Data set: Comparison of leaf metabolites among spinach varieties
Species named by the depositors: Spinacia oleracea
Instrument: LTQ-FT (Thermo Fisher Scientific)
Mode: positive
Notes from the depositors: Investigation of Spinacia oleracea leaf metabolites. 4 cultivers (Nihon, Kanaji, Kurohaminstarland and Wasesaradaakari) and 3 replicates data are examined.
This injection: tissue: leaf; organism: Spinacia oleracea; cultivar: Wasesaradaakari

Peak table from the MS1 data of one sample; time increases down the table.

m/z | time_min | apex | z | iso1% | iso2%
780.493 | 43.72 | 8.0e4 | - | - | -
1118.723 | 43.72 | 6.6e4 | - | - | -
780.539 | 43.80 | 2.6e5 | 1 | 41 | -
779.527 | 44.01 | 5.8e4 | - | - | -
378.035 | 44.06 | 2.7e5 | - | - | -
378.035 | 44.83 | 2.8e5 | - | - | -
235.181 | 44.83 | 1.9e5 | 1 | 21 | -
380.032 | 44.83 | 8.0e4 | - | - | -
540.612 | 45.08 | 7.3e4 | - | - | -
380.032 | 45.11 | 7.2e4 | - | - | -
380.032 | 45.32 | 7.7e4 | - | - | -
235.181 | 45.51 | 1.7e5 | 1 | 18 | -
750.507 | 45.61 | 6.6e4 | - | - | -
235.181 | 45.78 | 1.4e5 | 1 | 19 | -
378.035 | 45.94 | 2.8e5 | 1 | 13 | 27
235.180 | 45.94 | 1.8e5 | 1 | 21 | -
235.181 | 45.99 | 1.3e5 | 1 | 14 | -
782.555 | 46.04 | 1.9e5 | - | - | -
235.180 | 46.13 | 1.6e5 | 1 | 20 | -
380.032 | 46.21 | 8.0e4 | - | - | -
783.558 | 46.29 | 7.5e4 | - | - | -
377.041 | 46.56 | 5.5e4 | - | - | -
235.180 | 46.59 | 2.0e5 | - | - | -
380.032 | 46.59 | 7.9e4 | - | - | -
601.425 | 46.80 | 3.2e5 | 1 | 48 | 9
235.180 | 46.83 | 1.8e5 | - | - | -
782.555 | 46.85 | 2.0e5 | - | - | -
235.180 | 46.91 | 1.8e5 | 1 | 16 | -
717.526 | 47.01 | 9.5e4 | - | - | -
783.558 | 47.10 | 8.0e4 | - | - | -
716.523 | 47.15 | 2.5e5 | - | - | -
235.180 | 47.18 | 1.8e5 | 1 | 21 | -
380.032 | 47.37 | 7.4e4 | - | - | -
782.555 | 47.46 | 1.7e5 | - | - | -
617.421 | 47.65 | 5.5e4 | 1 | 44 | -
235.180 | 47.68 | 1.9e5 | - | - | -
391.286 | 47.71 | 6.2e4 | - | - | -
782.537 | 47.79 | 2.6e5 | 1 | 36 | 6
782.587 | 47.79 | 1.4e5 | - | - | -
782.601 | 47.82 | 5.5e4 | 1 | 46 | 19
782.570 | 47.84 | 2.1e6 | 1 | 43 | 10
376.038 | 47.84 | 4.1e5 | 1 | 16 | -
391.286 | 47.84 | 6.4e4 | 2 | 39 | -
764.532 | 47.93 | 3.5e5 | - | - | -
378.035 | 47.93 | 3.3e5 | - | - | -
235.181 | 47.93 | 1.7e5 | - | - | -
1356.787 | 47.98 | 5.6e4 | 1 | 43 | -
235.180 | 48.01 | 1.4e5 | - | - | -
601.426 | 48.09 | 4.6e5 | 1 | 48 | 8
585.452 | 48.12 | 9.1e5 | 1 | 38 | 7
235.180 | 48.12 | 1.7e5 | - | - | -
778.550 | 48.12 | 1.0e5 | 1 | 52 | -
626.479 | 48.12 | 6.9e4 | - | - | -
747.506 | 48.17 | 4.4e5 | 1 | 51 | 13
1101.698 | 48.22 | 6.3e4 | - | - | -
1355.784 | 48.36 | 6.3e4 | - | - | -
765.536 | 48.42 | 1.8e5 | 1 | 30 | 5
380.032 | 48.42 | 1.0e5 | - | - | -
643.588 | 48.48 | 8.0e4 | - | - | -
666.605 | 48.50 | 5.3e4 | - | - | -
235.180 | 48.71 | 1.9e5 | 1 | 20 | -
380.032 | 48.71 | 8.5e4 | - | - | -
738.507 | 48.86 | 1.0e5 | - | - | -
235.181 | 49.02 | 1.4e5 | - | - | -
380.032 | 49.46 | 7.5e4 | - | - | -
615.404 | 49.62 | 5.7e4 | 1 | 53 | -
235.181 | 49.82 | 1.8e5 | 1 | 21 | -
757.557 | 50.14 | 6.0e4 | - | - | -
235.180 | 50.18 | 2.1e5 | 1 | 21 | -
380.032 | 50.60 | 9.7e4 | - | - | -
794.578 | 50.60 | 9.6e4 | 1 | 45 | 10
756.554 | 50.74 | 1.2e5 | - | - | -
235.180 | 50.77 | 2.3e5 | - | - | -
380.032 | 50.77 | 9.6e4 | - | - | -
377.041 | 50.77 | 6.1e4 | - | - | -
619.436 | 50.88 | 1.4e5 | 1 | 42 | 10
618.429 | 50.88 | 7.6e4 | - | - | -
378.035 | 50.98 | 3.6e5 | - | - | -
610.284 | 51.06 | 1.1e5 | - | - | -
236.184 | 51.27 | 5.5e4 | - | - | -
607.291 | 51.35 | 2.8e6 | 1 | 43 | 7
235.181 | 51.35 | 2.8e5 | - | - | -
380.032 | 51.35 | 9.8e4 | - | - | -
608.305 | 51.35 | 6.7e4 | - | - | -
303.646 | 51.38 | 8.9e4 | 2 | 41 | -
1213.577 | 51.41 | 5.8e4 | 1 | 86 | 65
235.180 | 51.63 | 3.0e5 | 1 | 20 | -
609.280 | 51.72 | 4.0e5 | - | - | -
378.035 | 51.72 | 3.6e5 | - | - | -
377.041 | 51.72 | 7.0e4 | 1 | 8 | -
380.032 | 51.93 | 1.0e5 | - | - | -
378.035 | 51.96 | 3.0e5 | - | - | -
377.041 | 51.96 | 6.0e4 | - | - | -
235.181 | 52.14 | 2.7e5 | - | - | -
378.035 | 52.17 | 3.3e5 | 1 | 12 | 2
401.284 | 52.20 | 5.9e4 | 1 | 37 | -
1123.678 | 52.26 | 1.6e5 | 1 | 70 | -
235.181 | 52.30 | 2.8e5 | - | - | -
236.184 | 52.39 | 5.7e4 | - | - | -
378.035 | 52.43 | 2.7e5 | - | - | -
378.035 | 52.63 | 3.2e5 | - | - | -
376.039 | 52.83 | 2.8e5 | - | - | -
235.180 | 52.93 | 2.6e5 | 1 | 18 | -
378.035 | 52.97 | 2.7e5 | - | - | -
607.291 | 53.12 | 8.1e4 | 1 | 47 | -
235.180 | 53.15 | 2.3e5 | - | - | -
599.409 | 53.26 | 1.1e6 | 1 | 44 | 10
617.420 | 53.26 | 2.3e5 | 1 | 43 | 9
380.032 | 53.26 | 8.3e4 | - | - | -
235.180 | 53.29 | 2.6e5 | 1 | 18 | -
766.548 | 53.29 | 1.1e5 | 1 | 49 | 15
380.032 | 53.41 | 7.8e4 | - | - | -
601.425 | 53.60 | 7.6e4 | 1 | 49 | 9
583.414 | 53.63 | 9.1e4 | 1 | 42 | 8
615.404 | 53.68 | 8.2e4 | 1 | 50 | -
235.180 | 53.71 | 2.5e5 | - | - | -
378.035 | 53.90 | 2.8e5 | 1 | 14 | 32
235.180 | 53.90 | 2.4e5 | 1 | 19 | -
377.041 | 53.90 | 5.4e4 | 1 | 6 | 73
793.566 | 54.06 | 7.3e4 | - | - | -
613.483 | 54.29 | 1.7e5 | 1 | 35 | 7
792.563 | 54.50 | 1.7e5 | - | - | -
806.578 | 54.50 | 6.1e4 | 1 | 56 | 17
380.032 | 54.57 | 7.4e4 | - | - | -
378.035 | 54.85 | 2.8e5 | - | - | -
1123.678 | 54.92 | 1.3e5 | 1 | 68 | 19
235.180 | 54.99 | 2.0e5 | 1 | 25 | -
380.032 | 55.03 | 1.5e5 | 1 | 17 | 12
376.038 | 55.10 | 5.6e5 | 1 | 16 | -
540.612 | 55.10 | 1.5e5 | 1 | 9 | -
378.035 | 55.60 | 5.7e5 | - | - | -
380.032 | 55.60 | 1.4e5 | 1 | 19 | -
236.184 | 55.60 | 5.4e4 | 1 | 7 | -
235.181 | 55.94 | 2.7e5 | 1 | 15 | 1
380.032 | 56.09 | 1.5e5 | - | - | -
235.181 | 56.36 | 3.4e5 | 1 | 12 | -
380.032 | 56.36 | 1.7e5 | 1 | 15 | -
377.042 | 56.36 | 9.8e4 | - | - | -
540.616 | 56.72 | 5.7e4 | 1 | 14 | -
376.042 | 56.72 | 5.4e4 | - | - | -
376.038 | 56.84 | 6.2e5 | - | - | -
378.035 | 56.84 | 5.4e5 | - | - | -
